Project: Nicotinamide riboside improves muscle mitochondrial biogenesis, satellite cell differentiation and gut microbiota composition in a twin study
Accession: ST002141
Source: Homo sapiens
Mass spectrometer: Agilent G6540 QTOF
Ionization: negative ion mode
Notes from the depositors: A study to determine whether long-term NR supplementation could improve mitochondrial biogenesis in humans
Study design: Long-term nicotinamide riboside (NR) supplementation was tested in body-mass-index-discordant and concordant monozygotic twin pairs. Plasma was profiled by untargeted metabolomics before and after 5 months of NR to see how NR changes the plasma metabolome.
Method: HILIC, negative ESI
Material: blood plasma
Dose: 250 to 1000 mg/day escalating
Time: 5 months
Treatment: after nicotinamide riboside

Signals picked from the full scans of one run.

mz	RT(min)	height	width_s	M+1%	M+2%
230.996	0.51	1.0e4	2	-	-
474.994	0.51	1.8e3	59	-	-
502.996	0.51	1.7e3	29	-	-
380.995	0.52	1.7e3	21	-	-
614.994	0.53	2.2e3	4	-	-
499.001	0.53	1.6e3	5	-	-
187.007	0.54	9.5e4	2	8	-
419.058	0.54	5.4e3	2	-	-
397.000	0.54	2.7e3	6	-	-
172.992	0.55	2.1e4	2	-	-
318.986	0.55	2.1e3	4	-	-
454.999	0.55	1.6e3	12	-	-
57.976	0.57	2.5e3	2	-	-
367.158	0.58	1.8e4	2	23	-
229.861	0.58	2.7e3	3	-	-
978.982	0.58	2.5e3	3	-	-
287.836	0.58	2.3e3	2	-	-
369.174	0.59	2.0e4	2	23	-
388.992	0.60	1.5e3	4	-	-
178.881	0.61	6.2e3	7	-	-
446.993	0.62	2.1e3	6	-	-
180.878	0.63	3.1e3	7	-	-
498.994	0.63	1.5e3	5	-	-
386.991	0.64	1.8e3	13	-	-
296.997	0.64	1.5e3	76	-	-
878.589	0.65	6.4e3	2	-	-
810.565	0.65	4.0e3	2	-	-
850.559	0.66	2.1e4	2	54	-
852.572	0.66	1.3e4	2	46	-
854.589	0.66	1.1e4	2	-	-
856.599	0.66	3.1e3	2	-	-
341.000	0.66	2.5e3	14	-	-
226.996	0.66	2.4e3	6	-	-
376.990	0.66	2.4e3	16	-	-
402.996	0.66	1.9e3	13	-	-
537.000	0.66	1.7e3	24	-	-
306.995	0.66	1.7e3	7	-	-
480.996	0.66	1.6e3	28	-	-
518.997	0.66	1.6e3	13	-	-
382.998	0.66	1.6e3	18	-	-
